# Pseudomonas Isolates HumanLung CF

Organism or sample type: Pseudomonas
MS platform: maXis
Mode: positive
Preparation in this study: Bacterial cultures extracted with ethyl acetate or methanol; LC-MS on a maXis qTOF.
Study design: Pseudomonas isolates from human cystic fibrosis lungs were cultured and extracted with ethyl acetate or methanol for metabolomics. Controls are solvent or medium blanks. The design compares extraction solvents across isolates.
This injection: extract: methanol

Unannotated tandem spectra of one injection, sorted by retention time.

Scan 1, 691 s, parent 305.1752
124.0294	38
174.0341	32
175.0619	32
184.1671	34
230.8009	27
247.9251	29
251.1560	26
303.1042	100
303.1388	27

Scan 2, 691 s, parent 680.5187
115.0854	9
135.0024	12
383.1379	11
439.2014	27
440.2044	14
495.2647	89
496.2688	26
497.2711	10
551.3253	34
552.3248	10
607.3778	14
663.4510	100
664.4568	57
665.4568	25
677.4852	10
677.5812	12
678.4781	12
678.5871	8

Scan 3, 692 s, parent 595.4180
155.0667	31
158.9633	47
187.0851	29
215.0857	31
265.9608	28
400.2740	46
431.1927	31
439.9123	33
447.8851	31
460.8836	28
485.8409	33
525.2874	100
526.2875	46
546.8242	29
557.8546	27
592.8992	34
593.3148	29
593.3611	57

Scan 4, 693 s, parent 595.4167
130.0187	35
131.0279	36
156.0793	32
226.9533	57
230.1068	33
243.1232	32
265.9643	54
314.3343	37
381.2598	34
394.0691	48
439.1036	34
461.0336	35
462.8639	35
467.9113	44
525.2854	100
560.3061	34
560.5416	36
593.3323	32

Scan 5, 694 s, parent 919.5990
226.9521	9
254.1610	4
255.0817	4
257.0988	100
258.1024	16
258.1504	9
259.0789	8
260.1644	44
261.1324	17
261.1638	12
262.1466	6
265.9640	5
406.9736	4
481.2535	5
851.7101	7
853.7239	6
916.7541	5
917.7419	6

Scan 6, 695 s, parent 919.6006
147.8754	4
158.8504	3
215.2345	4
226.9526	8
256.2744	4
257.0457	4
257.0994	100
258.1061	16
258.1467	7
259.1489	9
260.1646	76
261.1303	21
261.1650	13
263.0912	5
430.9200	6
502.1042	4
853.7250	5
916.5964	5

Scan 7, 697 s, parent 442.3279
172.0348	84
187.0568	67
191.9510	69
197.9765	69
199.0950	100
233.7971	71
261.1352	69
283.1508	69
315.1740	71
326.0103	69
393.3026	79
397.2821	76
403.2048	74
407.0011	60
407.2219	72
428.6760	81
439.2459	97

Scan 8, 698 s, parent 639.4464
115.0836	40
199.1010	43
226.9509	100
251.2009	42
287.0988	41
309.2859	42
354.2251	50
431.9290	45
437.2296	43
505.0338	40
542.3121	41
557.3339	43
569.3121	75
635.4205	41
636.4792	63
636.5193	44
637.3581	69
637.5237	42

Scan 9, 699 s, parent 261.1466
51.9248	31
52.8956	32
78.9031	38
99.9105	31
143.0953	53
149.0683	32
151.8627	37
162.1322	37
167.8025	37
175.0618	38
176.0614	38
178.9294	42
186.0027	39
190.9025	32
202.1472	52
236.8525	34
258.1444	40
259.1092	100

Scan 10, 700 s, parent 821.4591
158.1028	12
159.0881	8
160.1307	14
161.1078	8
162.1232	13
164.1406	12
166.9453	9
265.2606	8
337.1544	8
343.1023	10
379.9051	7
568.8435	8
660.8307	8
662.6578	10
685.4379	100
686.4402	42
703.4619	7
819.4663	10

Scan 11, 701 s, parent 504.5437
133.0877	52
155.0625	58
187.1982	51
245.1356	42
254.1510	62
276.1505	56
298.0386	48
300.9654	42
355.2473	42
371.1947	48
413.1207	49
437.2350	100
438.2424	66
439.1402	49
441.2942	52
459.2224	61
499.3524	43
501.3047	52

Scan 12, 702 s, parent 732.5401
226.9505	22
439.1964	10
440.2110	11
495.2619	46
496.2613	10
551.3273	13
589.5168	23
590.5098	17
608.3964	9
663.4507	24
664.4576	22
665.4676	9
686.4346	18
687.4415	100
688.4441	59
689.4393	21
728.4680	15
730.5456	22

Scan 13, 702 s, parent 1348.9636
147.0538	7
178.9903	6
396.2792	5
401.9312	6
498.8920	6
678.8933	7
685.1310	6
685.2742	6
685.4321	100
686.4362	58
686.5403	6
687.4457	9
695.5834	7
774.5474	6
832.8999	6
933.1118	6
1027.3820	10
1346.6898	8

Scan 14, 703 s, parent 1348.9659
158.9630	10
173.0800	9
226.9507	9
228.9608	8
295.9674	10
401.9309	9
456.8383	8
498.9031	11
566.8746	8
685.4314	100
686.3314	11
686.4355	84
687.4417	20
688.4460	11
737.8597	9
763.8694	11
881.5936	9
1021.3572	13

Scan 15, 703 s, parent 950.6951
175.0645	9
200.2446	8
286.1785	100
287.0728	11
287.1078	29
287.1769	15
288.1952	70
288.2885	11
289.1984	29
294.9361	12
615.5258	10
685.4370	19
686.4463	10
746.9018	10
791.5236	27
817.5080	15
947.5927	16
948.5798	9

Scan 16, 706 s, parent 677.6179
226.9539	6
270.9758	3
366.7695	3
383.1404	3
384.1440	4
403.2810	3
430.9119	3
439.2025	25
440.2031	5
495.2652	90
496.2711	17
551.3265	42
552.3297	11
607.3915	15
608.3925	5
663.4520	100
664.4550	36
665.4609	6

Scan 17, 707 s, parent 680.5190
307.1082	3
383.1371	7
439.2028	24
440.2122	7
495.2668	96
496.2716	33
497.2687	4
551.3275	37
552.3320	14
553.3378	4
607.3937	14
608.3923	5
609.4019	5
613.3453	4
663.4552	100
664.4575	69
665.4576	18
678.4849	3

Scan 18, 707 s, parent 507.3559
166.0932	9
232.1034	9
271.9816	9
321.1475	9
362.2918	9
371.9745	9
390.0081	9
437.2323	19
438.2425	12
442.3101	11
447.8778	9
474.8580	10
496.3177	8
497.3288	10
504.5129	100
505.3002	13
505.3447	18
505.5145	50

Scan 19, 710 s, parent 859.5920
122.9439	16
133.0853	14
193.1695	21
194.1957	14
198.9772	21
199.1229	18
201.0732	100
201.1079	57
202.0732	19
226.9459	24
259.1134	16
268.1290	14
685.4307	47
721.5914	14
721.9282	13
794.4883	25
857.5555	17
857.7277	20

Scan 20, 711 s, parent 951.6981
158.9625	13
207.2105	10
226.9531	22
286.1793	100
287.0689	17
287.1093	17
287.1795	14
288.1953	88
288.2869	31
289.1987	14
289.2900	13
291.1373	14
511.3016	12
694.3663	9
794.5647	12
879.7372	11
947.5880	11
949.7586	12

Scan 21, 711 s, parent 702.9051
158.9644	19
226.9489	33
325.1482	5
362.9263	15
363.9182	6
430.9133	44
431.9112	5
439.2033	28
495.2646	55
498.8991	14
551.3246	28
563.5023	8
566.8917	11
607.3894	22
663.4532	100
664.4551	7
698.9972	8
699.4895	7

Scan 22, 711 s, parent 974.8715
226.9503	60
265.9583	14
294.9367	20
309.1304	27
313.2092	55
314.2138	30
315.1064	100
315.2249	72
316.1041	24
316.2245	28
362.9237	19
430.9133	16
633.1485	14
634.8768	14
686.4332	15
702.8646	15
770.8964	14
838.8337	38

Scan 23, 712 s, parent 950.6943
129.9865	11
215.0516	14
224.8638	8
226.9525	11
257.1696	9
285.1314	24
286.1787	63
287.0697	20
287.1133	33
287.1794	29
288.1965	100
288.2957	10
289.1223	8
289.1967	12
289.2921	12
295.0302	8
685.4337	13
947.5917	19

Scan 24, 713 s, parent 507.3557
94.9383	9
158.9654	10
247.2049	9
265.9634	15
284.2931	10
324.9257	11
371.1674	10
390.3482	9
433.2516	9
437.2375	21
438.2256	9
441.3103	9
460.2199	11
491.5222	10
504.5139	100
505.2954	11
505.4008	9
505.5134	45

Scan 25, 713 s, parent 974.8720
226.9505	38
309.1323	37
309.2218	11
311.2279	12
311.2565	16
313.2103	50
314.2100	11
315.1049	81
315.2244	100
316.1090	23
362.9236	32
625.5019	11
648.5247	12
685.4322	18
686.4320	21
838.8546	16
904.7440	15
906.8125	13

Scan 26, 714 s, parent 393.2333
103.0409	35
158.9681	31
159.9656	34
190.9736	31
200.8590	25
256.9690	25
258.0768	28
281.1522	38
325.0588	24
350.1954	32
383.0598	35
385.0991	32
391.1876	100
391.2297	25
391.3360	27

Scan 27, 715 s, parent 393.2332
132.9870	55
161.1306	55
211.9722	77
252.0751	95
295.8349	48
310.0107	58
391.1886	100

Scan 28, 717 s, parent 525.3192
108.0796	39
221.1446	35
232.8037	33
256.3001	34
258.1491	34
265.9870	34
355.2441	32
373.2759	34
465.2467	34
490.3427	39
502.7826	50
522.5570	61
522.5971	100
523.2253	34
523.2670	41
523.4109	37
523.5090	52
523.5929	52

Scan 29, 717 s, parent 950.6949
226.9500	11
270.9768	15
286.1792	100
286.2665	13
287.1071	12
287.1849	14
288.1946	99
288.2916	19
289.1254	10
289.1981	12
597.5048	10
634.8736	11
685.4350	22
686.4402	15
719.9264	9
793.5487	11
947.5922	17
948.6049	13

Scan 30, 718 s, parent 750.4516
439.1972	4
632.4183	5
663.4557	10
664.4526	9
665.4586	5
683.4393	6
685.4334	90
686.4403	26
687.4354	7
693.3502	5
695.3475	7
709.3793	100
709.4659	4
710.3852	57
711.3788	47
712.3841	23
713.3831	5
725.8273	5

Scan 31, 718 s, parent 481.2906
163.0020	73
326.9843	64
343.9092	59
345.1168	56
436.8749	64
438.9817	56
441.2983	78
442.3103	62
442.8251	59
478.2335	46
478.5834	100
479.2587	59

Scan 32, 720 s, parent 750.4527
419.7515	4
442.2943	3
495.2672	4
551.3245	4
631.4226	4
653.3172	4
655.3134	5
663.4487	7
685.4371	42
686.4431	11
693.3550	6
694.3488	4
696.3346	3
709.3798	100
710.3835	49
711.3818	57
712.3818	23
713.3843	4

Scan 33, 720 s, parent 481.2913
98.0420	79
243.2394	57
280.9724	57
289.0368	72
303.0992	50
304.1600	71
309.1107	54
311.3044	74
311.3535	67
359.1245	49
370.9538	54
393.1136	54
395.1281	53
409.0068	50
412.2968	63
441.2908	100
442.3013	88
479.2398	88

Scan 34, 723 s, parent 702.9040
158.9647	27
226.9514	39
251.0463	8
362.9245	23
409.0393	8
430.9124	37
431.9223	8
439.2038	27
495.2645	84
496.2712	9
498.8980	16
551.3253	85
566.8901	28
607.3933	24
634.8834	9
663.4510	100
663.5006	15
685.4315	9

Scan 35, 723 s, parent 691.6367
226.0804	7
229.1391	7
362.1929	10
420.9007	6
495.2668	30
496.2630	7
547.4716	7
551.3285	23
552.3365	7
607.3907	15
608.3824	8
663.4579	17
664.4656	8
687.4440	37
688.4458	100
688.5760	10
689.4432	20
689.5513	12

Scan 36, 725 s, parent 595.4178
199.1005	77
200.7659	83
261.1029	59
264.2727	70
287.1554	63
311.1951	83
314.2878	85
331.1700	62
356.0840	59
400.4686	63
437.2493	62
460.8703	61
485.0907	61
525.2874	89
525.3488	82
530.8582	62
592.5140	62
593.3768	100

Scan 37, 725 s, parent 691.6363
265.9605	8
495.2590	19
496.2762	9
547.4643	8
548.4714	15
551.3278	28
551.4878	11
552.3252	18
607.3934	24
608.3964	18
663.4523	18
664.4609	15
687.4416	58
687.5641	11
688.4436	100
688.5643	10
689.4529	16
689.5693	9

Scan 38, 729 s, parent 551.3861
158.9709	26
216.9250	24
261.1322	31
282.2880	22
283.2649	24
298.3517	80
309.9998	24
346.0716	24
357.2531	29
427.1824	23
462.0720	31
481.2648	100
497.2302	24
503.2331	22
505.0378	28
548.5393	46
549.2977	22
549.3693	22

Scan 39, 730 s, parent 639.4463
158.9659	38
227.9568	43
230.1308	41
265.9619	68
325.0629	43
329.3059	39
431.9237	53
437.1959	52
469.2634	38
470.9285	37
538.3066	50
569.3126	44
570.3090	43
606.3556	38
636.4736	100
637.3420	38
637.3795	68
637.5442	96

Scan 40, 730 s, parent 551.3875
116.1082	27
156.0693	23
215.0799	22
226.9546	22
276.1178	28
285.2978	24
298.3436	35
314.1261	23
345.9310	30
385.9474	22
481.2581	100
487.3509	23
503.2388	23
548.3610	32
548.5272	22
549.3019	36
549.4911	33
549.5437	34

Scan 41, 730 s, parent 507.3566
129.9846	18
155.0692	19
171.0577	29
300.9934	15
313.7489	17
381.2115	21
421.2283	17
425.1862	16
437.2327	25
443.2865	15
504.3303	26
504.5103	100
504.8143	16
505.2720	24
505.3052	16
505.3363	16
505.4582	17
505.5223	65

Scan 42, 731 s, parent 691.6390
226.9507	17
362.1879	13
420.8838	11
439.2045	15
489.8399	11
495.2684	94
496.2621	24
551.3276	24
607.3948	12
623.8625	11
663.4527	70
664.4628	15
665.4542	14
687.4401	70
687.5314	12
688.4453	100
689.1920	12
689.4528	24

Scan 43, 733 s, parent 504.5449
86.8744	46
156.0741	48
166.0158	42
184.8834	89
200.9493	49
217.8488	50
300.9866	42
339.1515	42
347.1639	57
369.7893	61
377.9371	49
399.2364	42
411.2668	48
437.2361	99
438.2305	100
439.2321	49
458.2985	40
502.3268	52

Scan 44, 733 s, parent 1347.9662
226.9478	6
430.9066	6
499.4993	5
559.8342	5
600.4901	5
663.4519	7
682.5635	5
685.1805	5
685.4352	100
686.4377	70
687.4448	20
702.9123	5
816.5079	5
900.1817	6
955.7468	5
1020.8115	5
1317.2340	5
1345.7653	5

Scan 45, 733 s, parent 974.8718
226.9503	31
294.9402	10
309.1301	43
311.1829	19
313.2136	48
314.2145	14
315.0291	10
315.1033	100
315.2255	62
316.1095	11
316.2315	20
317.1387	10
362.9300	13
430.9115	12
702.8622	29
770.8494	10
838.8386	16
904.5773	10

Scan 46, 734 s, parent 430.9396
119.1462	8
135.0065	8
136.8809	6
158.9619	40
173.7929	7
226.9508	100
271.7150	10
277.0374	9
292.9667	7
311.2950	12
341.3131	7
415.2534	13
416.2608	7
428.2847	7
429.1787	8
429.2240	8
429.2816	14
429.3178	19

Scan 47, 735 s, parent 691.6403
129.9867	7
350.3519	7
488.8759	7
495.2679	52
496.2747	10
551.3281	21
551.5104	8
552.3248	19
607.3776	9
623.3701	10
654.3209	8
663.4520	31
664.4572	18
687.4385	58
688.4422	100
688.5792	8
689.4454	14
689.5575	7

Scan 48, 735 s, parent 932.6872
144.0646	11
162.0789	9
226.9557	23
265.9581	10
269.2059	12
270.1830	12
270.9786	13
271.0792	100
271.1829	14
272.1284	10
272.2007	14
272.2498	10
273.0943	31
273.1657	45
314.2774	10
339.2908	14
362.9253	10
406.9408	10

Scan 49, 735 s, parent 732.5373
158.9642	7
226.9525	10
383.1457	7
439.1972	9
495.2632	31
496.2704	8
551.3289	11
590.5203	10
607.3980	9
663.4534	44
664.4542	24
686.4299	38
687.4403	100
688.4419	49
689.4477	20
690.4565	10
728.4567	8
729.4624	7

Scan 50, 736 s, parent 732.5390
226.9577	7
401.0309	5
440.1960	5
495.2655	14
496.2694	9
551.3323	11
552.3318	5
589.5131	12
663.4504	40
664.4489	14
685.4240	5
686.4407	15
687.4399	100
687.5864	5
688.4445	45
689.4428	11
728.4563	9
728.5184	7

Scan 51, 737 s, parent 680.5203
133.1019	2
135.0007	3
383.1408	10
384.1501	3
439.2033	29
440.2051	7
495.2674	87
495.3551	3
496.2686	34
497.2769	6
551.3309	32
552.3356	12
607.3903	10
608.3975	4
609.4011	3
663.4542	100
664.4562	50
665.4673	10

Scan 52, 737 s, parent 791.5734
122.0992	31
125.1076	89
130.1597	37
135.1203	25
198.9757	71
226.9566	27
463.2778	33
495.2694	30
496.2812	32
509.2722	100
509.3854	26
510.2749	29
537.3059	56
615.4919	28
685.4349	83
709.3808	39
788.4958	30
789.4735	44

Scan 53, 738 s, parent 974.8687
226.9501	27
291.8824	8
309.1303	65
310.1347	13
311.1899	8
311.2191	9
311.9232	11
313.2066	23
314.2104	19
315.1057	100
315.2263	50
316.2297	21
316.3230	10
317.1109	10
354.8400	8
362.9237	23
430.9149	15
685.4285	14

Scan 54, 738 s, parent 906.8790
226.9509	47
243.0820	14
243.1172	23
243.9340	13
244.1720	18
245.1009	100
246.1056	9
247.1135	23
294.9407	17
362.9255	14
422.2263	11
606.8961	12
634.4238	10
634.8757	27
903.5682	17
903.7335	15
904.5898	15
904.7490	21

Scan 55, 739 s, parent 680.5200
147.1147	3
226.9522	3
307.1130	4
383.1409	3
439.2034	43
440.2070	7
495.2658	78
496.2695	25
497.2678	4
551.3306	34
552.3314	14
607.3958	12
608.3959	6
663.4553	100
664.4576	47
665.4600	10
666.4681	5
678.4236	3

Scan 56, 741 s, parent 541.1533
156.1809	52
161.1353	63
226.9469	100
226.9812	56
254.2873	59
268.8560	57
281.0497	53
282.0444	91
299.0624	58
301.0572	52
406.9392	62
458.9380	94
469.9241	72
507.2914	64
507.8100	60
510.1335	53
539.3070	70
539.3260	74

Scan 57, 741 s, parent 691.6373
226.9504	11
384.1391	10
439.2029	7
495.2621	34
497.2648	9
525.2939	10
551.3317	18
552.3256	9
607.3855	17
653.3096	17
663.4532	33
664.4557	13
670.5467	8
687.4423	49
688.3799	9
688.4432	100
688.5329	8
689.4489	24

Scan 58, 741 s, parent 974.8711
220.0537	9
226.9514	18
309.1305	36
309.1706	14
310.1319	15
311.2125	10
313.2082	43
314.2088	12
315.1044	100
315.2225	36
316.1126	15
316.2196	12
362.9231	21
685.4341	14
686.4343	15
703.8632	10
903.7230	10
972.7020	9

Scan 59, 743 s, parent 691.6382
309.2886	9
417.1585	9
439.1883	10
440.1987	13
479.3385	12
488.8951	13
495.2640	38
551.3269	25
552.3317	14
597.2485	9
607.3929	10
607.4524	10
663.4500	35
664.4509	18
686.4347	16
687.4407	65
688.4456	100
688.5602	9

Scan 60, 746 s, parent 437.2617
129.9822	60
157.1199	60
180.1502	54
184.8889	58
199.1007	72
205.7726	100
215.1060	57
300.9863	58
435.1904	62
435.2579	48
